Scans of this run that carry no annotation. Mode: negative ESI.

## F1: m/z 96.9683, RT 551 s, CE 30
78.9578 / 100, 96.9684 / 16.

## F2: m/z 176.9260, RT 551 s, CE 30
78.9578 / 100, 158.9248 / 32.

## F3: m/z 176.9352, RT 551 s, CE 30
78.9578 / 100, 158.9248 / 29, 176.9355 / 27.

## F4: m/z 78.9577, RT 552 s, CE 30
78.9578 / 100, 62.9628 / 1.

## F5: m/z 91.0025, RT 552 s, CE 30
76.3811 / 100, 56.8240 / 96, 87.1106 / 95, 71.3607 / 89, 53.1757 / 88, 52.5210 / 85, 54.9917 / 84.

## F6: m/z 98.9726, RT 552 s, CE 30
80.9620 / 100, 78.9578 / 37, 98.9726 / 22.

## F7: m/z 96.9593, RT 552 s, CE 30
78.9578 / 100.

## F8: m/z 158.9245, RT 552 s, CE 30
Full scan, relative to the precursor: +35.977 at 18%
158.9246 / 100, 78.9578 / 46.

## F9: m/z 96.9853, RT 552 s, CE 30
78.9578 / 100.

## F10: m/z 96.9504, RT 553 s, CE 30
78.9578 / 100.

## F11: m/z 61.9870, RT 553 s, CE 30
61.9870 / 100.

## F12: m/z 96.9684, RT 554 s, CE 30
78.9578 / 100, 96.9684 / 16.

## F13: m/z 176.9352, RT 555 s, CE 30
78.9578 / 100, 158.9246 / 32, 176.9353 / 29.

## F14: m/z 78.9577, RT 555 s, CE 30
78.9578 / 100.

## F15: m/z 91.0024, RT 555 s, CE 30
51.5670 / 100, 69.0420 / 91, 55.2330 / 85.

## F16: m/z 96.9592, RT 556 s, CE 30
78.9577 / 100, 96.9590 / 4.

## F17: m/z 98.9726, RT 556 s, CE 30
80.9621 / 100, 78.9578 / 33, 98.9725 / 23.

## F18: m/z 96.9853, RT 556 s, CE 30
78.9578 / 100.

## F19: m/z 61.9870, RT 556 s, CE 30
61.9870 / 100.

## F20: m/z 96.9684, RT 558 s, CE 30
78.9578 / 100, 96.9685 / 16.

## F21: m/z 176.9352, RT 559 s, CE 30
78.9578 / 100, 176.9353 / 36, 158.9246 / 35.

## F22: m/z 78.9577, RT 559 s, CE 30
78.9578 / 100.

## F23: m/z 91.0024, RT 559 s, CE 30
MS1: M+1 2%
84.1302 / 100, 68.9730 / 81.

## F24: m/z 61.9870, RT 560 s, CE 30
61.9870 / 100.

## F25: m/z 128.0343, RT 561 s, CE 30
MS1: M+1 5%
128.0343 / 100, 75.6218 / 2.

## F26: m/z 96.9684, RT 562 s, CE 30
78.9578 / 100, 96.9685 / 15.

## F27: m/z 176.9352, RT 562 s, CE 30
78.9578 / 100, 176.9353 / 38, 158.9246 / 34.

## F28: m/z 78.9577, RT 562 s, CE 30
78.9577 / 100.

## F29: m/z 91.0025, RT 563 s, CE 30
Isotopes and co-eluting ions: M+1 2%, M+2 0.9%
85.0406 / 100, 52.4239 / 83.

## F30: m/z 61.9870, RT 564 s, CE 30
61.9870 / 100.

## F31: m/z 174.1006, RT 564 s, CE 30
132.0854 / 100, 131.0816 / 36, 157.0809 / 6.

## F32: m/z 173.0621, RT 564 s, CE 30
131.0815 / 100, 156.0770 / 5.

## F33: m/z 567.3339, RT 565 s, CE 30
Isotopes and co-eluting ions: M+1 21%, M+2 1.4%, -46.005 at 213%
173.1037 / 100, 347.2163 / 12, 131.0815 / 9.

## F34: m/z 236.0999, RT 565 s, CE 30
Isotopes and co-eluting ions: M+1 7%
61.9870 / 100.

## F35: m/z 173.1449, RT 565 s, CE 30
131.0816 / 100, 156.0770 / 5.

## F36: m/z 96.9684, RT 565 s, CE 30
78.9578 / 100, 96.9684 / 16.

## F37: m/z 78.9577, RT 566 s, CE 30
78.9578 / 100, 62.9629 / 1.

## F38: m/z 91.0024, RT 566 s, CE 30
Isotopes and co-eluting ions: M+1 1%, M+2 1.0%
65.8052 / 100, 85.0868 / 97, 53.8576 / 95, 80.7647 / 88.

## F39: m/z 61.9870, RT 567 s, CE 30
61.9870 / 100.

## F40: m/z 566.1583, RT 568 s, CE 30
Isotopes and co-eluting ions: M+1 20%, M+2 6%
61.9870 / 100.

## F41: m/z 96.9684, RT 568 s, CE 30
78.9578 / 100, 96.9684 / 16.

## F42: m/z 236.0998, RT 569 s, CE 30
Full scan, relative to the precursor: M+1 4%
61.9870 / 100, 74.0235 / 4.

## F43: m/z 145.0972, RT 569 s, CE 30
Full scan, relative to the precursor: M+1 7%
145.0973 / 100, 127.0497 / 1, 56.9840 / 1.

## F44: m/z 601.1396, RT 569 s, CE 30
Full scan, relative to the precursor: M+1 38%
96.9684 / 100, 78.9578 / 24, 601.1353 / 8.

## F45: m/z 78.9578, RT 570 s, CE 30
78.9578 / 100.

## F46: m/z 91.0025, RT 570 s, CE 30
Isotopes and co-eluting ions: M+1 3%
70.3120 / 100, 51.7074 / 76.

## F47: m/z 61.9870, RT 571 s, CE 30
61.9870 / 100.

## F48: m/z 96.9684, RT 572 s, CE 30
78.9578 / 100, 96.9684 / 16.

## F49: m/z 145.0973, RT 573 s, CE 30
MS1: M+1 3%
145.0973 / 100, 65.4346 / 5, 62.8273 / 4.

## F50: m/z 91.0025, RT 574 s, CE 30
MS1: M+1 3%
91.0584 / 100, 91.0289 / 88.

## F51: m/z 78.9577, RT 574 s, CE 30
78.9578 / 100.

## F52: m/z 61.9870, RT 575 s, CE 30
61.9870 / 100.

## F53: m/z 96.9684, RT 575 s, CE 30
78.9578 / 100, 96.9684 / 16.

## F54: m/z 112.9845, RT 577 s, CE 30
85.0284 / 100, 63.7503 / 79.

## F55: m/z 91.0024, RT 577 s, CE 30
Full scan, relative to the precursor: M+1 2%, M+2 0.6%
77.2046 / 100.

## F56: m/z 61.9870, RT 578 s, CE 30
61.9870 / 100.

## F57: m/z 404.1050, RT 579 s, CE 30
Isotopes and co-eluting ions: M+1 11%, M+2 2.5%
61.9871 / 100.

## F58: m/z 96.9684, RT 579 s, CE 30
78.9578 / 100, 96.9685 / 16.

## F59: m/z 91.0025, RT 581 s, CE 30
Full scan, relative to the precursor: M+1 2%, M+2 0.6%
60.0429 / 100, 81.3446 / 87.

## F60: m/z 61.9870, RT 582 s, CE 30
61.9870 / 100.

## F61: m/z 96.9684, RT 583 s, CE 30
78.9578 / 100, 96.9684 / 15.

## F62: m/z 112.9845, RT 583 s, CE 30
79.9561 / 100, 99.8784 / 12, 84.6890 / 12, 56.1783 / 12.

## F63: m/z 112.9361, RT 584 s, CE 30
112.9362 / 100, 79.9561 / 17, 68.9945 / 2, 92.8481 / 2, 79.3309 / 2, 77.7472 / 2, 80.7816 / 2, 101.4618 / 2, 110.4541 / 1.

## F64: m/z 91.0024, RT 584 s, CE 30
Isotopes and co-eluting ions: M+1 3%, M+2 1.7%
66.6077 / 100, 82.2267 / 94, 71.6900 / 83.

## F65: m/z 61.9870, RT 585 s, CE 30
61.9870 / 100.

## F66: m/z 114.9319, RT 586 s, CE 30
114.9320 / 100, 71.0126 / 7, 79.9561 / 7, 81.9520 / 6, 81.9604 / 1.

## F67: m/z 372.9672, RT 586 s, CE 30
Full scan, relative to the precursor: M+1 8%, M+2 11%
112.9362 / 100.

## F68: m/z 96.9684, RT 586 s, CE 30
78.9578 / 100, 96.9685 / 15.

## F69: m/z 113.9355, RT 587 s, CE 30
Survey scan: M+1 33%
113.9353 / 100, 56.4919 / 3, 103.6634 / 3, 94.8644 / 3.

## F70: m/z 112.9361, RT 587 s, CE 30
112.9361 / 100, 79.9561 / 15.

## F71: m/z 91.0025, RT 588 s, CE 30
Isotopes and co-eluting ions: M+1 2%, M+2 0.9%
69.3038 / 100, 79.4580 / 100, 82.9099 / 98, 67.4214 / 88.

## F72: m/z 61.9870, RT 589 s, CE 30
61.9870 / 100.

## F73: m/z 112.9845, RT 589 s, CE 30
79.9561 / 100.

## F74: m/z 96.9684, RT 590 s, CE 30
78.9578 / 100, 96.9684 / 15.

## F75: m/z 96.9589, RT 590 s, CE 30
78.9578 / 100, 96.9590 / 36.

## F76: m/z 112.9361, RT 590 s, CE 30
112.9362 / 100, 79.9560 / 13, 57.8911 / 1, 98.9398 / 1.

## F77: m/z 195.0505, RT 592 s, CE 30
96.9588 / 100.

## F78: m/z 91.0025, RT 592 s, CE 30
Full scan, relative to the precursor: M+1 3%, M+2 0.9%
60.8136 / 100, 64.0682 / 85.

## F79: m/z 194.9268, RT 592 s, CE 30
96.9589 / 100.

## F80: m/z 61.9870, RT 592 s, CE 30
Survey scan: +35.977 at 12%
61.9870 / 100.

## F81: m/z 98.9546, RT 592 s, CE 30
98.9548 / 100, 81.9519 / 5, 81.9601 / 1.

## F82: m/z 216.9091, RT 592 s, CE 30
96.9589 / 100, 216.9093 / 5.

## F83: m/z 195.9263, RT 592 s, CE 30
96.9589 / 100, 97.9579 / 75.

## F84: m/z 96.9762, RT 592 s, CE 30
79.9561 / 100.

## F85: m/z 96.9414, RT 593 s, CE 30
79.9561 / 100.

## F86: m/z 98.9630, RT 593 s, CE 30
98.9629 / 100, 81.9519 / 31.

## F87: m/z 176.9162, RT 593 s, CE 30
96.9589 / 100, 176.9156 / 6.

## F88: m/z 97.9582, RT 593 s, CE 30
97.9580 / 100, 80.9555 / 6.

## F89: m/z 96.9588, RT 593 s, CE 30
96.9589 / 100, 79.9561 / 6.

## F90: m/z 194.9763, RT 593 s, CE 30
96.9589 / 100.

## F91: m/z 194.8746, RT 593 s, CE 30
96.9589 / 100.

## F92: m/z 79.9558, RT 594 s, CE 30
79.9561 / 100, 79.6730 / 2.

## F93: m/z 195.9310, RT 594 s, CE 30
96.9589 / 100, 97.9579 / 74.

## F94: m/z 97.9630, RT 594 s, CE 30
80.9556 / 100, 80.9603 / 16.

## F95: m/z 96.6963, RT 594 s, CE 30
79.9561 / 100.

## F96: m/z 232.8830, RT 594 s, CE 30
96.9589 / 100.

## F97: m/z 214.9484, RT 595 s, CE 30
171.6102 / 100, 75.7185 / 87, 129.2696 / 84, 143.4962 / 83, 192.1689 / 80, 87.8519 / 77, 51.4687 / 77.

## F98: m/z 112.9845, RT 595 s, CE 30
79.9562 / 100, 97.5397 / 25.

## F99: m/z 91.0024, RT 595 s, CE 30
75.0194 / 100, 75.2586 / 86.

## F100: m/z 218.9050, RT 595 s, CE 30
96.9589 / 100, 98.9546 / 79, 98.9629 / 14, 218.9070 / 6.

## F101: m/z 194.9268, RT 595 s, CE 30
96.9589 / 100.

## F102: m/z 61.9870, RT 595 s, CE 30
61.9870 / 100.

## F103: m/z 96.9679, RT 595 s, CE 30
79.9561 / 100.

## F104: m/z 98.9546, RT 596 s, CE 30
98.9548 / 100, 81.9519 / 6.

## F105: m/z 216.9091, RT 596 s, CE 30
96.9589 / 100, 216.9093 / 4.

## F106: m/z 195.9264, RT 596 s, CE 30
96.9589 / 100, 97.9580 / 75.

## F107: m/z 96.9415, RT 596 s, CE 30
79.9561 / 100, 78.9578 / 17.

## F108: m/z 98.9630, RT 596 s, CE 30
98.9630 / 100, 81.9519 / 31.

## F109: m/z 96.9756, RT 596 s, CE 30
79.9561 / 100, 78.9578 / 14.

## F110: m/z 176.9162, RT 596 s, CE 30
96.9589 / 100, 176.9158 / 6.

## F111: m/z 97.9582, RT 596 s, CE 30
97.9579 / 100, 80.9554 / 5.

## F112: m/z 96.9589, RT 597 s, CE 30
96.9589 / 100, 79.9561 / 6, 78.9579 / 1.

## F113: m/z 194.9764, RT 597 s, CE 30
96.9589 / 100.

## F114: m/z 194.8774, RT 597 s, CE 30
96.9589 / 100.

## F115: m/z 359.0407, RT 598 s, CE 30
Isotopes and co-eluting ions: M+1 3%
96.9589 / 100.

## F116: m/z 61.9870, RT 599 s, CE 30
61.9870 / 100.

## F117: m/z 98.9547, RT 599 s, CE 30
98.9548 / 100, 81.9520 / 6, 71.0132 / 1.

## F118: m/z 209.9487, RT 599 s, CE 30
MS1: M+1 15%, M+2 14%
61.9870 / 100, 209.9487 / 62.

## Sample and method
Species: Arabidopsis thaliana
MS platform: Thermo Q Exactive HF hybrid Orbitrap
This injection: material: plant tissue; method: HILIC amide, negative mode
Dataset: Arabidopsis Nit1 knockout metabolomics
Repository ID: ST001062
